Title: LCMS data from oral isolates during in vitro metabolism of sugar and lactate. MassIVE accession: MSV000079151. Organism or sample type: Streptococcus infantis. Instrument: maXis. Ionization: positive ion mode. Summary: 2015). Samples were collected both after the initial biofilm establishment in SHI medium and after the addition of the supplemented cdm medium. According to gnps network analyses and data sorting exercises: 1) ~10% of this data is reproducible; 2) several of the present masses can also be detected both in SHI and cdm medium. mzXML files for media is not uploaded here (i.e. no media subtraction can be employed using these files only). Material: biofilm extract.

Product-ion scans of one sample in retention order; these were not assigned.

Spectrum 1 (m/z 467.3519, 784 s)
111.112 (6), 218.152 (6), 226.170 (6), 329.239 (8), 354.317 (5), 391.306 (7), 464.340 (6), 465.332 (40), 465.435 (6), 467.349 (100)

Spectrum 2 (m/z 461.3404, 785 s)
177.161 (5), 239.063 (4), 310.305 (7), 349.996 (4), 403.262 (4), 445.301 (6), 446.280 (4), 458.370 (6), 459.324 (47), 461.338 (100)

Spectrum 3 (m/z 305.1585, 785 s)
159.114 (5), 261.895 (5), 285.273 (4), 291.160 (6), 303.129 (5), 303.175 (5), 305.157 (100)

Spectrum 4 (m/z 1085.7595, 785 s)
314.227 (9), 466.228 (10), 490.254 (13), 490.290 (9), 617.506 (12), 619.535 (11), 620.499 (11), 627.443 (9), 1083.793 (9), 1085.748 (100)

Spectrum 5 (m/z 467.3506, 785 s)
130.158 (18), 137.131 (11), 339.119 (15), 367.233 (11), 377.299 (13), 394.316 (11), 397.226 (13), 464.361 (11), 465.335 (62), 467.349 (100)

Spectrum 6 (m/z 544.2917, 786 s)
293.186 (11), 308.210 (8), 323.197 (18), 372.170 (14), 475.313 (10), 479.348 (7), 541.549 (11), 542.425 (12), 542.553 (8), 544.288 (100)

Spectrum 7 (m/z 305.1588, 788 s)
108.091 (7), 236.154 (5), 238.902 (6), 241.150 (5), 260.885 (6), 267.145 (7), 295.075 (8), 303.132 (7), 303.229 (6), 305.157 (100)

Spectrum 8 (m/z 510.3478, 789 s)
290.254 (3), 373.198 (3), 449.324 (3), 467.348 (3), 469.314 (3), 472.359 (3), 507.325 (4), 508.489 (4), 508.579 (27), 510.345 (100)

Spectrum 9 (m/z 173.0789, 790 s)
117.053 (9), 144.080 (13), 173.078 (100)

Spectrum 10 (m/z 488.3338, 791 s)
173.076 (15), 420.886 (10), 431.346 (19), 445.315 (25), 447.321 (24), 449.326 (11), 449.360 (14), 449.395 (11), 450.384 (11), 488.330 (100)

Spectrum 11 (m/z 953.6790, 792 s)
289.076 (14), 462.343 (13), 475.309 (17), 479.348 (14), 496.576 (12), 562.780 (12), 598.858 (13), 748.528 (13), 949.726 (13), 953.670 (100)

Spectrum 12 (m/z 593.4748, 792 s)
149.129 (21), 150.126 (19), 264.272 (17), 265.253 (18), 590.557 (28), 591.387 (28), 591.437 (24), 591.461 (22), 591.573 (18), 593.472 (100)

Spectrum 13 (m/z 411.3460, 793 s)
137.133 (24), 144.066 (22), 171.012 (28), 239.167 (24), 260.949 (24), 301.141 (29), 302.143 (22), 408.378 (25), 409.371 (24), 411.342 (100)

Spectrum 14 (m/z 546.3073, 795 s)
174.083 (13), 196.111 (27), 287.244 (14), 310.229 (19), 413.265 (16), 479.343 (12), 543.474 (15), 544.401 (18), 544.487 (20), 546.303 (100)

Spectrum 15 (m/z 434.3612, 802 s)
150.034 (14), 167.037 (17), 168.894 (14), 197.138 (15), 249.139 (14), 379.300 (15), 405.243 (13), 418.279 (15), 424.771 (17), 434.358 (100)

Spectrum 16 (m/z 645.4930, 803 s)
150.126 (10), 340.353 (4), 341.201 (4), 359.223 (5), 625.431 (4), 642.423 (4), 642.529 (5), 643.343 (4), 643.428 (20), 645.489 (100)

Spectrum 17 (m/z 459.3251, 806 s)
153.084 (5), 375.259 (5), 418.398 (10), 423.279 (5), 439.356 (5), 442.372 (5), 456.362 (4), 457.313 (18), 457.347 (9), 459.323 (100)

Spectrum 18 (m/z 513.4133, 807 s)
283.263 (6), 471.357 (8), 473.381 (4), 475.380 (5), 510.320 (4), 510.386 (7), 510.586 (4), 511.405 (6), 511.507 (7), 513.411 (100)

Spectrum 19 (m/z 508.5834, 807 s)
105.071 (8), 117.055 (7), 463.368 (8), 464.359 (9), 474.324 (7), 505.348 (9), 505.406 (11), 505.443 (10), 506.466 (9), 508.581 (100)

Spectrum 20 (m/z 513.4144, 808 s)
155.153 (5), 283.261 (5), 284.266 (5), 473.369 (5), 475.317 (18), 510.413 (7), 510.497 (8), 510.588 (6), 511.390 (9), 513.411 (100)

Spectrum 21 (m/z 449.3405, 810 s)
121.101 (16), 158.957 (12), 226.951 (16), 282.276 (13), 368.287 (9), 411.315 (11), 416.327 (10), 447.329 (30), 447.372 (20), 449.340 (100)

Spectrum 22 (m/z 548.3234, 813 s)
135.109 (22), 150.127 (56), 196.114 (20), 210.184 (15), 289.252 (27), 311.235 (16), 360.219 (18), 546.420 (21), 546.490 (51), 548.319 (100)

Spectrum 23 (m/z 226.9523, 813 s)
97.101 (80), 114.126 (75), 137.122 (86), 139.152 (68), 143.956 (95), 158.966 (83), 167.184 (90), 184.202 (90), 209.175 (100), 225.207 (93)

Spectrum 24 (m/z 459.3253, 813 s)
155.085 (20), 190.967 (21), 247.252 (19), 250.190 (18), 266.183 (19), 418.402 (35), 419.399 (49), 422.346 (20), 457.309 (56), 459.324 (100)

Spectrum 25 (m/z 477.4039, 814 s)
135.005 (7), 264.174 (6), 419.294 (6), 447.320 (16), 448.326 (8), 474.399 (7), 475.323 (21), 475.354 (14), 475.402 (8), 477.401 (100)

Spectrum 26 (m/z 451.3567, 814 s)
133.099 (4), 244.970 (4), 386.980 (3), 413.255 (4), 432.414 (4), 433.101 (4), 448.305 (3), 448.399 (5), 449.339 (21), 451.354 (100)

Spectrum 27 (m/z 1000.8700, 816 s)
461.336 (32), 462.341 (12), 463.354 (100), 464.357 (31), 465.363 (12), 560.502 (61), 561.501 (36), 642.231 (5), 944.664 (6), 1000.866 (12)

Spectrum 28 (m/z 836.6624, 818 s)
146.980 (7), 173.079 (18), 184.073 (13), 653.603 (7), 772.504 (5), 833.575 (7), 833.643 (7), 834.589 (7), 834.661 (6), 836.659 (100)

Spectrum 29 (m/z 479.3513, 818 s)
256.269 (13), 437.339 (13), 441.145 (11), 441.295 (85), 442.293 (12), 447.339 (11), 476.327 (13), 477.332 (62), 477.415 (26), 479.349 (100)

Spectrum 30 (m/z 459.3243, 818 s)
137.010 (10), 151.138 (10), 189.074 (9), 372.162 (11), 417.306 (10), 427.252 (9), 456.349 (11), 457.309 (27), 457.365 (27), 459.321 (100)

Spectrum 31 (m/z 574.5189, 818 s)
136.111 (19), 150.128 (55), 151.125 (13), 441.292 (17), 537.396 (19), 571.473 (29), 571.505 (18), 572.424 (35), 572.519 (33), 574.518 (100)

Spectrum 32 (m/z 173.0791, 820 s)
107.073 (13), 116.047 (11), 135.103 (13), 158.083 (14), 159.088 (13), 160.089 (12), 173.078 (100)

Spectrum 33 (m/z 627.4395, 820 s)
150.127 (72), 156.140 (18), 173.083 (25), 340.200 (16), 342.215 (15), 560.500 (18), 624.036 (27), 624.547 (21), 625.424 (31), 627.440 (100)

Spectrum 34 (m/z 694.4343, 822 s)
150.128 (24), 311.299 (9), 312.295 (8), 396.141 (8), 424.140 (100), 425.142 (35), 426.135 (15), 691.477 (9), 691.568 (8), 694.431 (52)

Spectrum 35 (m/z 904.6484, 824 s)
463.354 (19), 464.357 (10), 465.364 (13), 466.527 (16), 477.319 (10), 479.349 (10), 836.663 (100), 837.667 (58), 838.656 (10), 901.704 (10)

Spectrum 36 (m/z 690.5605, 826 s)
150.128 (27), 151.131 (10), 396.150 (10), 424.139 (100), 629.515 (7), 687.123 (7), 687.520 (6), 687.582 (7), 688.588 (9), 690.559 (26)

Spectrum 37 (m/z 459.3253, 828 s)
200.178 (9), 217.104 (9), 402.260 (9), 414.311 (9), 417.278 (10), 443.341 (9), 456.444 (9), 457.317 (12), 457.402 (12), 459.324 (100)

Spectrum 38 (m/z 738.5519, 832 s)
150.128 (18), 173.077 (9), 184.072 (10), 231.168 (8), 735.496 (10), 735.574 (11), 736.479 (14), 736.554 (13), 736.991 (13), 738.547 (100)

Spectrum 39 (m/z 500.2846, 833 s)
226.952 (19), 310.307 (13), 311.315 (13), 418.289 (25), 459.324 (30), 461.339 (100), 462.339 (34), 463.351 (23), 498.377 (12), 500.280 (50)

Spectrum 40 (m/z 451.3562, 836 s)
183.177 (19), 228.236 (14), 232.059 (15), 284.291 (20), 292.207 (15), 300.915 (16), 407.345 (14), 449.336 (29), 449.360 (40), 451.356 (100)

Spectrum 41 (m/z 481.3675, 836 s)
310.305 (15), 311.304 (14), 382.361 (13), 441.296 (16), 447.348 (13), 478.327 (24), 478.413 (16), 479.348 (100), 479.437 (17), 481.365 (63)

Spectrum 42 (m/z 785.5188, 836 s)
111.079 (17), 150.126 (100), 184.072 (62), 217.106 (29), 782.570 (53), 782.674 (16), 783.573 (64), 783.614 (32), 783.675 (17), 785.508 (56)

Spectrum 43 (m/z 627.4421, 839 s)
150.127 (100), 151.130 (18), 168.006 (13), 584.487 (23), 588.523 (15), 624.551 (19), 624.634 (16), 625.420 (37), 625.550 (18), 627.437 (63)

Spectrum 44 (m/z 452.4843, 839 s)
135.005 (10), 228.227 (13), 256.261 (10), 270.274 (10), 283.067 (9), 284.301 (8), 382.398 (9), 450.219 (8), 450.318 (19), 452.482 (100)

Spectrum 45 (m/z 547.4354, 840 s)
161.138 (13), 299.312 (13), 475.352 (13), 488.422 (15), 503.421 (17), 527.447 (13), 544.482 (15), 545.362 (13), 545.480 (24), 547.432 (100)

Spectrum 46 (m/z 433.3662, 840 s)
150.127 (9), 158.966 (13), 167.997 (15), 226.955 (16), 307.085 (9), 356.332 (9), 363.281 (9), 366.130 (9), 430.392 (10), 433.363 (100)

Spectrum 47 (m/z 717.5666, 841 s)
150.128 (100), 151.130 (18), 152.130 (8), 255.964 (9), 575.538 (14), 714.408 (11), 714.444 (9), 714.527 (9), 715.551 (12), 715.614 (12)

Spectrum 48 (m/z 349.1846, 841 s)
129.990 (4), 304.187 (6), 309.759 (3), 347.159 (4), 347.187 (3), 347.317 (3), 349.182 (100)

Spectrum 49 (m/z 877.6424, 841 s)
150.127 (6), 217.123 (6), 254.067 (8), 436.296 (6), 477.350 (7), 811.543 (8), 822.642 (6), 873.677 (6), 875.654 (7), 877.635 (100)

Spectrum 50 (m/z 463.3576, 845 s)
133.115 (14), 165.091 (12), 203.186 (14), 214.158 (13), 242.279 (30), 256.937 (13), 270.991 (16), 459.075 (12), 461.335 (80), 463.355 (100)

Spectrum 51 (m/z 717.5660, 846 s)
136.108 (10), 150.128 (100), 151.131 (12), 173.079 (8), 714.551 (7), 714.676 (8), 715.547 (8), 715.662 (8), 715.697 (6), 717.565 (24)

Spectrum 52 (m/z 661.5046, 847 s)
150.128 (100), 151.130 (25), 152.135 (14), 481.447 (12), 590.528 (12), 600.480 (16), 658.636 (25), 659.555 (33), 659.627 (18), 661.498 (48)

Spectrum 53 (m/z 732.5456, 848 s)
150.128 (63), 172.117 (31), 184.075 (30), 462.240 (18), 589.558 (25), 590.571 (18), 729.591 (27), 730.555 (27), 730.613 (24), 732.539 (100)

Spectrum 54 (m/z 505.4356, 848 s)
256.264 (11), 284.294 (30), 461.332 (13), 462.341 (10), 463.353 (27), 464.362 (15), 465.370 (20), 466.372 (12), 503.441 (9), 505.434 (100)

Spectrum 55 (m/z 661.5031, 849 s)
116.051 (12), 136.112 (9), 150.126 (100), 151.133 (10), 172.114 (12), 541.456 (8), 601.481 (8), 659.551 (26), 659.612 (16), 661.497 (20)

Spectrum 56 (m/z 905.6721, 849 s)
82.977 (12), 150.130 (23), 158.971 (13), 226.947 (12), 301.721 (13), 902.611 (12), 902.684 (16), 902.729 (21), 903.696 (25), 905.668 (100)

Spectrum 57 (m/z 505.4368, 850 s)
135.004 (8), 284.296 (30), 461.341 (11), 463.353 (42), 464.361 (9), 465.367 (13), 502.403 (7), 502.432 (9), 503.433 (12), 505.433 (100)

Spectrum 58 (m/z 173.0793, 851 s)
108.091 (11), 119.057 (8), 157.077 (11), 160.104 (8), 173.079 (100)

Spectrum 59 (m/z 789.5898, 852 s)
150.127 (20), 158.962 (8), 173.078 (7), 184.074 (10), 217.100 (8), 329.218 (7), 727.598 (7), 787.403 (7), 787.601 (24), 789.585 (100)

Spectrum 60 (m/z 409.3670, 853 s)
123.116 (7), 147.115 (6), 173.134 (9), 241.197 (7), 267.207 (8), 283.248 (9), 351.312 (8), 365.320 (9), 407.364 (11), 409.365 (100)

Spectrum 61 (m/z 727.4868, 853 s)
150.128 (100), 196.105 (8), 217.105 (9), 487.299 (10), 530.414 (8), 590.559 (13), 724.608 (13), 724.672 (10), 725.564 (19), 727.485 (46)

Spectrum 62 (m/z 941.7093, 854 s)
226.955 (16), 335.219 (27), 437.208 (16), 543.367 (14), 629.462 (18), 685.463 (19), 791.518 (15), 938.613 (17), 939.601 (28), 941.709 (100)

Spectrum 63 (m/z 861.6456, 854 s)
141.160 (12), 150.126 (22), 151.132 (27), 172.117 (12), 196.114 (15), 200.959 (14), 478.188 (15), 778.274 (14), 859.642 (21), 861.641 (100)

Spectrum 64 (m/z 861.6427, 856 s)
111.041 (13), 158.964 (12), 184.983 (12), 217.104 (12), 472.108 (12), 610.333 (11), 741.640 (12), 859.627 (26), 859.637 (15), 861.635 (100)

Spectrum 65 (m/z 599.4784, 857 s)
136.110 (19), 150.126 (61), 557.473 (10), 558.470 (8), 596.457 (13), 596.607 (25), 597.459 (97), 597.507 (36), 597.610 (9), 599.476 (100)

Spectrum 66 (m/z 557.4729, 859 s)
227.171 (5), 310.307 (7), 513.396 (6), 513.428 (6), 515.422 (7), 519.456 (6), 554.397 (7), 554.476 (6), 554.564 (14), 555.459 (100)

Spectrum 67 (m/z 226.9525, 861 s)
90.976 (76), 92.980 (79), 128.148 (66), 143.072 (87), 143.951 (64), 158.962 (100), 167.143 (51), 184.196 (84), 197.101 (71), 211.096 (53)

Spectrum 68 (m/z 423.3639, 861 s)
135.086 (15), 211.146 (16), 216.919 (13), 241.190 (17), 277.198 (12), 405.352 (16), 421.233 (18), 421.276 (17), 421.343 (19), 423.364 (100)

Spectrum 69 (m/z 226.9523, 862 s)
146.118 (49), 158.960 (71), 160.099 (59), 167.143 (100), 168.083 (62), 184.203 (95), 197.113 (65), 225.093 (55), 225.132 (65), 225.207 (43)

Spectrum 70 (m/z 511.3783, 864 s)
151.148 (3), 311.011 (3), 313.335 (4), 454.325 (3), 472.370 (3), 508.398 (4), 508.482 (4), 508.581 (17), 509.585 (11), 511.376 (100)

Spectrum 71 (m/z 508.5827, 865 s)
150.129 (9), 254.243 (9), 465.367 (11), 469.297 (8), 505.443 (20), 505.511 (7), 506.395 (10), 506.458 (13), 506.505 (9), 508.581 (100)

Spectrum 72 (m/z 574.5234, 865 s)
136.118 (18), 150.126 (35), 226.949 (13), 505.415 (11), 535.400 (13), 571.479 (18), 572.432 (11), 572.471 (13), 572.514 (19), 574.524 (100)

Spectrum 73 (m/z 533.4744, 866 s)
150.124 (23), 164.151 (16), 284.294 (17), 441.441 (16), 491.335 (18), 491.424 (30), 492.439 (18), 530.477 (19), 531.461 (41), 533.473 (100)

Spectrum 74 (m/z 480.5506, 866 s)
116.056 (14), 208.896 (12), 228.264 (13), 231.947 (15), 243.297 (12), 436.987 (14), 451.412 (13), 457.248 (17), 478.438 (15), 480.548 (100)

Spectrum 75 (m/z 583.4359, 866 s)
150.130 (40), 226.947 (19), 539.427 (20), 541.427 (24), 543.456 (29), 580.492 (29), 581.431 (47), 581.466 (19), 581.587 (37), 583.433 (100)

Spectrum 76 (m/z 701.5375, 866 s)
150.126 (100), 151.133 (13), 226.949 (19), 430.912 (12), 563.541 (23), 564.540 (11), 641.554 (13), 699.493 (11), 699.671 (12), 701.536 (53)

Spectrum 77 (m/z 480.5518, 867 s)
160.109 (13), 172.120 (20), 190.123 (12), 414.948 (11), 441.308 (24), 477.416 (19), 478.235 (13), 478.342 (12), 478.417 (17), 480.548 (100)

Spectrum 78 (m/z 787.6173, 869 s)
150.128 (100), 184.072 (90), 186.080 (21), 426.196 (14), 768.493 (14), 783.558 (23), 784.582 (28), 784.622 (19), 785.577 (20), 787.618 (69)

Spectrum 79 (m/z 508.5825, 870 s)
226.215 (18), 254.248 (28), 256.259 (13), 272.260 (15), 282.281 (22), 283.283 (10), 300.290 (12), 328.324 (12), 505.448 (14), 508.579 (100)

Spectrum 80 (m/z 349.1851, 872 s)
134.093 (5), 150.127 (12), 164.142 (7), 216.927 (5), 250.053 (4), 303.169 (4), 334.157 (5), 347.341 (4), 349.184 (100)
